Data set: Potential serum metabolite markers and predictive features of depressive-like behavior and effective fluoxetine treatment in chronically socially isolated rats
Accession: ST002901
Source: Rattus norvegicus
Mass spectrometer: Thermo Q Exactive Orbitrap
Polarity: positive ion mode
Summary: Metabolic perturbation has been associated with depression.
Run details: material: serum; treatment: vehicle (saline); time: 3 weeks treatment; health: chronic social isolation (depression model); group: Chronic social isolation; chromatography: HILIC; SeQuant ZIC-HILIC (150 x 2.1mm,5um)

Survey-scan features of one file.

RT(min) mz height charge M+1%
22.92 128.951 1.7e5 - -
22.92 111.984 1.0e5 - -
22.92 183.985 9.5e4 - -
22.92 97.968 7.6e4 - -
22.92 103.955 3.7e4 - -
22.92 129.958 3.6e4 - -
22.92 194.037 3.5e4 - -
22.92 243.017 3.5e4 - -
22.92 312.942 3.3e4 - -
22.92 139.996 2.6e4 - -
22.92 215.979 2.6e4 - -
22.92 178.026 2.3e4 - -
22.92 155.988 1.9e4 - -
22.92 105.953 1.9e4 - -
22.92 326.919 1.8e4 - -
22.98 155.974 2.7e5 - -
22.98 152.995 1.5e5 - -
22.98 328.914 1.4e5 1 15
22.98 216.006 6.5e4 - -
22.98 182.992 4.0e4 - -
22.98 194.021 3.6e4 - -
22.98 183.982 3.2e4 - -
22.98 139.963 2.6e4 - -
22.98 198.000 2.5e4 - -
22.98 109.022 2.4e4 - -
22.98 141.954 2.1e4 - -
22.98 215.011 2.1e4 - -
22.98 96.960 2.0e4 - -
22.98 182.996 1.9e4 - -
22.98 369.891 1.8e4 - -
22.98 216.084 1.6e4 - -
23.03 224.011 1.0e6 1 7
23.03 196.016 6.3e5 1 6
23.03 130.159 5.0e5 - -
23.03 180.022 4.1e5 1 4
23.03 153.011 2.8e5 - -
23.03 169.977 2.5e5 - -
23.03 72.081 1.9e5 1 8
23.03 342.930 7.4e4 - -
23.03 137.000 7.0e4 - -
23.03 171.138 5.5e4 - -
23.03 155.991 5.0e4 - -
23.03 287.888 3.5e4 - -
23.03 198.032 3.0e4 - -
23.03 172.133 2.1e4 - -
23.03 372.318 1.9e4 - -
23.03 159.969 1.6e4 - -
23.09 75.092 2.6e5 - -
23.09 201.991 1.8e5 - -
23.09 238.027 1.7e5 - -
23.09 213.982 9.0e4 - -
23.09 222.016 7.4e4 - -
23.09 172.956 5.4e4 - -
23.09 179.014 5.4e4 - -
23.09 331.914 5.2e4 - -
23.09 83.080 4.6e4 - -
23.09 110.522 4.4e4 - -
23.09 402.901 3.3e4 - -
23.09 372.940 2.9e4 - -
23.09 269.210 2.5e4 - -
23.09 355.875 2.5e4 - -
23.09 155.969 2.4e4 - -
23.09 250.972 2.4e4 - -
23.09 199.975 2.2e4 - -
23.09 128.143 1.7e4 - -
23.09 173.984 1.6e4 - -
23.09 153.978 1.6e4 - -
23.14 209.946 1.1e5 - -
23.14 391.283 5.9e4 - -
23.14 240.101 2.7e4 - -
23.14 174.953 2.2e4 - -
23.14 124.082 1.9e4 - -
23.14 133.063 1.9e4 - -
23.20 60.045 2.5e5 - -
23.20 209.138 4.3e4 - -
23.20 234.927 3.1e4 - -
23.20 223.961 2.7e4 - -
23.20 236.906 2.1e4 - -
23.20 113.059 2.0e4 - -
23.20 123.091 1.9e4 - -
23.20 187.126 1.9e4 - -
23.20 304.893 1.7e4 - -
23.20 101.061 1.6e4 - -
23.20 174.112 1.6e4 - -
23.25 61.029 2.0e5 - -
23.31 114.066 2.7e5 - -
23.31 124.058 5.1e4 - -
23.31 394.300 2.9e4 - -
23.31 134.071 2.6e4 - -
23.31 172.058 2.3e4 - -
23.31 164.066 1.7e4 - -
23.31 204.123 1.6e4 - -
23.36 74.060 3.6e5 - -
23.36 114.091 2.9e5 - -
23.36 141.113 2.8e5 - -
23.36 70.065 1.1e5 - -
23.36 167.998 2.1e4 - -
23.36 524.369 1.9e4 - -
23.36 354.931 1.6e4 - -
23.42 72.081 2.2e5 - -
